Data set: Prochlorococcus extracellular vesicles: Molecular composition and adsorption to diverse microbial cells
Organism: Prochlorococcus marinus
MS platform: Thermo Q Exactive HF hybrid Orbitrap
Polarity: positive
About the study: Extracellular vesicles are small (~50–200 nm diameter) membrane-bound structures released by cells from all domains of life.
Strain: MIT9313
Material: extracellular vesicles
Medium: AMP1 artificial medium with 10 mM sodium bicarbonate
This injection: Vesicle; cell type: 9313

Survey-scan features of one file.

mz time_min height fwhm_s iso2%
140.057 8.27 5.2e4 159 -
205.040 8.27 4.5e4 19 -
187.127 8.27 4.3e4 28 -
383.218 8.29 5.3e4 30 -
323.044 8.30 4.0e4 17 -
223.116 8.32 5.2e5 169 -
311.067 8.32 7.2e4 63 -
203.007 8.33 1.0e5 73 -
164.930 8.33 5.3e4 40 -
388.254 8.33 4.4e4 41 -
365.207 8.33 4.3e4 31 -
182.190 8.35 9.0e4 40 -
275.853 8.38 4.4e4 40 -
354.337 8.38 4.3e4 14 -
112.062 8.44 4.1e4 19 -
86.080 8.46 4.6e4 78 -
142.119 8.48 1.7e5 42 -
191.093 8.48 6.5e4 36 -
202.959 8.48 4.1e4 42 -
121.076 8.49 3.9e4 57 -
183.975 8.51 4.5e4 11 -
162.112 8.52 6.5e4 22 -
144.081 8.52 5.0e4 28 -
270.148 8.54 8.3e4 60 -
116.144 8.54 5.0e4 36 -
130.061 8.55 4.5e4 25 -
243.226 8.55 4.2e4 13 -
192.088 8.55 4.0e4 9 -
107.061 8.55 3.9e4 19 -
141.547 8.57 4.7e4 32 -
99.069 8.57 4.4e4 29 -
113.046 8.57 4.4e4 8 -
266.007 8.57 4.0e4 26 -
152.057 8.59 4.4e4 16 -
292.888 8.59 4.2e4 42 -
172.110 8.59 4.1e4 11 -
215.094 8.60 1.3e5 96 -
213.232 8.60 7.9e4 24 -
89.071 8.66 5.6e4 12 -
98.097 8.66 4.2e4 26 -
180.138 8.66 4.0e4 27 -
91.030 8.66 3.9e4 30 -
250.051 8.70 5.6e4 7 -
221.054 8.71 5.4e4 9 -
84.081 8.71 4.4e4 41 -
244.118 8.73 4.0e4 31 -
115.059 8.74 4.4e4 13 -
211.119 8.76 4.5e4 11 -
147.113 8.77 4.1e4 32 -
116.144 8.79 4.4e4 24 -
89.071 8.82 5.4e4 8 -
155.154 8.82 4.8e4 8 -
228.207 8.87 9.4e4 34 -
195.088 8.87 6.7e4 191 -
95.061 8.88 3.3e5 19 -
84.058 8.88 4.7e4 24 -
194.085 8.92 4.2e5 104 -
214.099 8.92 2.1e5 89 -
183.143 8.95 1.0e5 81 -
343.006 8.95 9.3e4 92 -
757.093 8.95 7.5e4 40 -
755.096 8.95 5.6e4 52 -
472.555 8.95 4.8e4 12 -
93.022 8.95 4.5e4 19 -
347.000 8.96 4.1e4 5 -
722.016 8.98 1.0e5 46 -
224.041 8.98 4.1e4 36 -
341.009 9.01 5.2e4 62 -
123.040 9.03 5.1e5 25 -
720.019 9.03 1.6e5 49 -
761.086 9.03 4.2e4 5 -
120.056 9.03 4.2e4 7 -
150.128 9.04 4.4e4 16 -
714.028 9.07 7.9e4 41 -
224.038 9.07 4.4e4 26 -
260.060 9.09 5.5e4 16 -
150.066 9.09 4.1e4 12 -
130.065 9.09 4.0e4 17 -
257.150 9.09 3.9e4 8 -
262.057 9.10 4.5e4 8 -
113.046 9.10 4.2e4 6 -
759.089 9.12 5.9e4 58 -
711.568 9.12 4.9e4 5 -
293.931 9.12 4.4e4 12 -
345.003 9.13 7.3e4 56 -
244.033 9.15 5.3e4 9 -
610.184 9.17 3.8e5 4 -
199.180 9.17 1.5e5 6 -
92.037 9.17 1.0e5 11 -
391.284 9.17 8.1e4 5 -
684.203 9.17 6.3e4 6 -
685.203 9.17 4.8e4 6 -
136.022 9.17 4.3e4 31 -
91.030 9.21 3.9e4 43 -
101.071 9.23 5.2e5 28 -
103.087 9.23 4.1e5 8 -
119.082 9.23 3.8e5 5 -
192.138 9.24 1.7e5 15 -
170.994 9.26 4.6e4 7 -
94.546 9.28 9.3e4 4 -
105.045 9.28 5.3e4 25 -
755.095 9.28 5.0e4 12 -
225.131 9.29 4.6e4 9 -
95.061 9.31 2.5e5 57 -
107.049 9.31 4.1e4 8 -
524.559 9.32 3.9e4 6 -
106.087 9.34 2.9e5 17 -
127.050 9.34 1.1e5 19 -
130.086 9.35 3.0e5 45 -
716.024 9.37 1.7e5 39 -
718.021 9.39 2.0e5 127 -
139.050 9.42 6.9e4 14 -
171.185 9.45 6.1e4 15 -
179.054 9.45 4.9e4 18 -
827.061 9.45 4.2e4 8 -
724.012 9.46 5.1e4 30 -
101.071 9.53 5.5e5 11 -
123.040 9.53 4.6e5 8 -
121.053 9.53 7.7e4 7 -
89.071 9.53 4.9e4 11 -
132.081 9.54 4.3e4 15 -
119.049 9.54 4.1e4 8 -
202.003 9.56 5.4e4 7 -
121.975 9.57 6.4e4 17 -
237.207 9.57 4.3e4 18 -
91.055 9.59 2.2e5 25 -
213.094 9.59 7.2e4 19 -
504.049 9.59 4.1e4 8 -
160.076 9.60 1.1e5 18 -
126.078 9.60 4.6e4 8 -
344.228 9.60 4.0e4 6 -
579.560 9.62 7.6e4 11 -
451.045 9.62 4.6e4 12 -
123.040 9.64 5.0e5 7 -
196.067 9.64 5.2e4 7 -
759.029 9.64 4.2e4 6 -
470.558 9.67 8.2e4 13 -
368.546 9.67 5.5e4 4 -
868.081 9.67 4.8e4 7 -
600.019 9.70 5.0e4 7 -
224.037 9.71 6.1e4 23 -
178.098 9.71 4.0e4 16 -
144.081 9.74 4.8e4 10 -
126.077 9.74 3.9e4 11 -
578.562 9.76 6.3e4 13 -
89.071 9.76 4.2e4 12 -
157.170 9.78 5.3e5 17 -
85.077 9.78 4.5e5 16 -
101.071 9.78 3.7e5 15 -
716.561 9.79 6.3e4 15 -
101.071 9.82 3.2e5 5 -
158.173 9.82 6.0e4 9 -
210.196 9.82 5.3e4 12 -
224.040 9.82 4.9e4 16 -
581.558 9.82 4.2e4 8 -
710.570 9.84 5.3e4 15 -
314.544 9.84 5.0e4 11 -
877.567 9.84 4.7e4 10 -
454.042 9.84 4.5e4 21 -
230.047 9.87 1.3e5 77 -
94.546 9.87 9.7e4 8 -
738.569 9.87 4.9e4 5 -
153.984 9.89 5.0e4 11 -
123.075 9.89 4.0e4 7 -
528.554 9.90 5.1e4 8 -
190.107 9.92 3.5e5 14 -
880.063 9.92 5.7e4 6 -
556.554 9.92 5.1e4 8 -
368.546 9.92 4.6e4 6 -
105.091 9.93 4.3e4 18 -
759.030 9.93 4.2e4 5 -
578.562 9.95 7.3e4 8 -
717.560 9.95 5.5e4 30 -
827.061 9.95 4.2e4 20 -
93.022 9.95 4.0e4 25 -
607.558 9.95 3.9e4 7 -
601.018 9.96 5.4e4 27 -
194.070 9.98 6.1e4 20 -
419.052 9.98 4.8e4 7 -
741.564 9.98 4.3e4 7 -
142.120 9.98 4.1e4 21 -
119.082 10.01 1.2e5 9 -
284.047 10.01 4.8e4 10 -
97.076 10.03 5.8e5 21 -
242.223 10.03 5.1e5 13 -
715.565 10.03 1.4e5 36 -
199.008 10.03 5.3e4 9 -
114.559 10.04 5.1e5 39 -
88.113 10.04 2.4e5 17 -
180.138 10.04 8.6e4 13 -
343.041 10.04 7.3e4 29 -
286.044 10.04 5.0e4 6 -
820.069 10.06 5.5e4 11 -
143.154 10.07 2.3e5 13 -
94.547 10.07 1.1e5 4 -
176.071 10.07 9.8e4 46 -
580.558 10.09 7.7e4 12 -
878.068 10.12 1.7e5 51 -
208.133 10.12 1.4e5 17 -
313.545 10.12 9.6e4 30 -
310.550 10.12 9.3e4 33 -
577.562 10.12 7.1e4 6 -
291.038 10.12 5.6e4 49 -
872.574 10.13 9.3e4 12 -
602.067 10.13 5.9e4 4 -
657.067 10.13 3.9e4 20 -
710.570 10.15 6.9e4 8 -
88.064 10.15 6.6e4 39 -
115.060 10.15 5.9e4 20 -
613.051 10.15 5.8e4 14 -
419.552 10.17 3.5e5 55 -
552.559 10.17 1.8e5 49 -
548.066 10.17 9.7e4 41 -
581.557 10.17 6.6e4 9 -
344.041 10.18 4.1e5 77 -
364.552 10.18 1.9e5 61 -
500.054 10.18 1.5e5 54 -
654.072 10.18 1.5e5 52 -
873.573 10.18 1.4e5 31 -
470.558 10.18 1.1e5 23 -
815.078 10.18 1.0e5 57 -
740.567 10.18 6.7e4 23 -
399.041 10.18 5.9e4 36 -
737.569 10.18 4.4e4 19 -
228.207 10.20 1.7e5 10 -
551.560 10.20 1.3e5 12 -
115.059 10.20 6.4e4 10 -
103.051 10.20 4.8e4 13 -
504.048 10.20 4.7e4 28 -
607.559 10.20 4.2e4 21 -
553.558 10.21 1.7e5 41 -
366.549 10.21 1.7e5 53 -
443.057 10.21 1.3e5 34 -
390.054 10.21 7.1e4 33 -
871.078 10.23 4.5e5 41 -
417.555 10.23 2.7e5 59 -
337.051 10.23 2.1e5 63 -
708.073 10.23 2.0e5 68 -
714.565 10.23 1.7e5 20 -
711.569 10.23 1.4e5 22 -
311.548 10.23 1.4e5 56 -
601.068 10.23 1.1e5 49 -
147.100 10.23 1.1e5 35 -
526.557 10.23 9.4e4 13 -
725.049 10.23 8.6e4 22 -
200.002 10.23 6.2e4 34 -
89.071 10.23 3.9e4 9 -
221.128 10.24 2.2e5 14 -
712.568 10.24 1.9e5 36 -
449.048 10.24 1.7e5 38 -
674.262 10.24 8.1e4 11 -
877.567 10.24 5.4e4 13 -
663.058 10.24 5.1e4 10 -
582.556 10.24 4.7e4 12 -
396.045 10.24 4.4e4 18 -
123.049 10.24 4.0e4 10 -
472.555 10.26 1.7e5 24 -
94.546 10.26 1.4e5 20 -
474.552 10.26 8.3e4 32 -
129.139 10.28 1.4e5 9 -
610.056 10.28 1.2e5 17 -
223.192 10.28 1.1e5 14 -
578.562 10.28 8.6e4 10 -
761.026 10.28 7.4e4 15 -
550.562 10.28 6.3e4 4 -
600.020 10.28 4.0e4 16 -
339.048 10.29 3.3e5 62 -
416.556 10.29 1.4e5 24 -
874.572 10.29 1.0e5 36 -
738.570 10.29 5.6e4 10 -
605.563 10.29 5.6e4 7 -
763.024 10.29 4.0e4 16 -
447.051 10.31 3.7e5 64 -
495.182 10.31 3.3e5 11 -
870.080 10.31 3.0e5 46 -
657.235 10.31 2.8e5 12 -
823.068 10.31 1.9e5 57 -
473.554 10.31 1.4e5 37 -
502.051 10.31 1.1e5 46 -
363.553 10.31 1.1e5 27 -
507.045 10.31 7.9e4 55 -
524.560 10.31 7.3e4 15 -
871.576 10.31 5.6e4 7 -
685.567 10.31 4.8e4 15 -
668.052 10.31 4.3e4 9 -
181.038 10.32 5.7e5 77 -
445.054 10.32 4.3e5 68 -
603.066 10.32 4.1e5 69 -
505.048 10.32 3.0e5 69 -
421.549 10.32 1.5e5 31 -
525.558 10.32 1.1e5 8 -
367.547 10.32 1.0e5 36 -
527.555 10.32 7.8e4 16 -
741.564 10.32 6.7e4 8 -
606.561 10.32 5.8e4 21 -
170.010 10.32 5.5e4 12 -
687.563 10.32 4.1e4 7 -
309.552 10.32 4.0e4 5 -
664.058 10.34 3.6e5 69 -
821.071 10.34 3.1e5 55 -
397.044 10.34 2.9e5 69 -
420.550 10.34 2.5e5 64 -
341.044 10.34 2.1e5 59 -
232.044 10.34 1.8e5 78 -
498.057 10.34 1.4e5 39 -
554.557 10.34 1.4e5 32 -
716.561 10.34 9.8e4 27 -
879.064 10.34 8.8e4 35 -
876.568 10.34 7.9e4 15 -
577.564 10.34 6.3e4 6 -
523.562 10.34 5.7e4 8 -
870.578 10.34 4.8e4 7 -
368.546 10.34 4.7e4 7 -
418.553 10.35 4.1e5 56 -
819.073 10.35 2.8e5 69 -
713.566 10.35 2.1e5 32 -
666.054 10.35 1.3e5 57 -
471.557 10.35 1.2e5 58 -
739.569 10.35 1.0e5 6 -
555.555 10.35 9.6e4 15 -
346.038 10.35 6.0e4 13 -
868.080 10.35 5.1e4 16 -
656.069 10.37 4.8e5 70 -
606.062 10.37 4.2e5 51 -
289.041 10.37 3.4e5 70 -
604.065 10.37 2.7e5 23 -
452.045 10.37 2.6e5 74 -
365.550 10.37 2.3e5 54 -
817.076 10.37 2.1e5 54 -
549.064 10.37 2.0e5 52 -
611.054 10.37 2.0e5 51 -
392.051 10.37 2.0e5 51 -
312.547 10.37 1.6e5 29 -
558.051 10.37 1.5e5 49 -
825.063 10.37 1.1e5 51 -
869.081 10.37 1.1e5 7 -
422.547 10.37 1.0e5 4 -
234.041 10.37 9.2e4 78 -
875.570 10.37 8.6e4 34 -
475.551 10.37 5.9e4 7 -
496.060 10.37 5.8e4 5 -
601.018 10.37 4.8e4 10 -
528.554 10.37 4.5e4 5 -
224.033 10.37 4.0e4 9 -
111.039 10.37 3.9e4 6 -
394.048 10.38 1.4e5 48 -
214.191 10.38 8.7e4 11 -
164.960 10.38 4.4e4 11 -
120.066 10.40 4.8e4 7 -
166.957 10.40 3.9e4 8 -
207.983 10.42 1.9e5 64 -
216.021 10.42 5.6e4 16 -
762.025 10.42 5.4e4 18 -
760.028 10.42 5.3e4 20 -
172.991 10.42 5.3e4 13 -
152.983 10.43 3.7e5 55 77
239.037 10.43 1.8e5 54 -
205.986 10.43 1.7e5 60 -
214.100 10.43 9.1e4 18 -
156.978 10.43 8.3e4 11 -
212.020 10.43 8.1e4 25 -
170.994 10.43 8.0e4 17 -
241.034 10.43 6.0e4 10 -
113.046 10.43 5.0e4 17 -
174.995 10.43 4.4e4 9 -
115.958 10.43 3.9e4 7 -
156.984 10.45 4.9e5 42 -
209.987 10.45 4.1e5 33 -
211.984 10.45 2.7e5 33 -
158.981 10.45 1.5e5 31 -
209.981 10.45 9.0e4 29 -
202.003 10.45 8.0e4 15 -
168.961 10.45 6.3e4 9 -
214.017 10.45 6.3e4 13 -
345.003 10.45 5.5e4 5 -
287.932 10.47 3.5e5 8 -
293.931 10.47 2.3e5 8 -
275.956 10.47 1.5e5 9 -
383.852 10.47 1.1e5 3 -
295.928 10.47 1.1e5 8 -
385.849 10.47 9.0e4 4 -
293.923 10.47 7.9e4 7 -
301.906 10.47 5.8e4 4 -
82.946 10.47 5.2e4 15 -
213.981 10.47 5.1e4 7 -
93.022 10.47 4.0e4 14 -
198.965 10.48 4.0e5 9 -
200.962 10.48 3.3e5 8 -
294.885 10.48 2.6e5 7 65
277.953 10.48 1.9e5 8 52
292.888 10.48 1.6e5 8 -
202.959 10.48 8.4e4 9 -
311.068 10.48 6.6e4 11 -
296.929 10.48 5.9e4 4 -
353.909 10.48 5.5e4 4 -
305.907 10.48 4.0e4 7 -
141.006 10.50 5.6e5 14 44
161.033 10.50 1.5e5 11 -
214.943 10.50 1.1e5 8 -
217.894 10.50 9.2e4 8 -
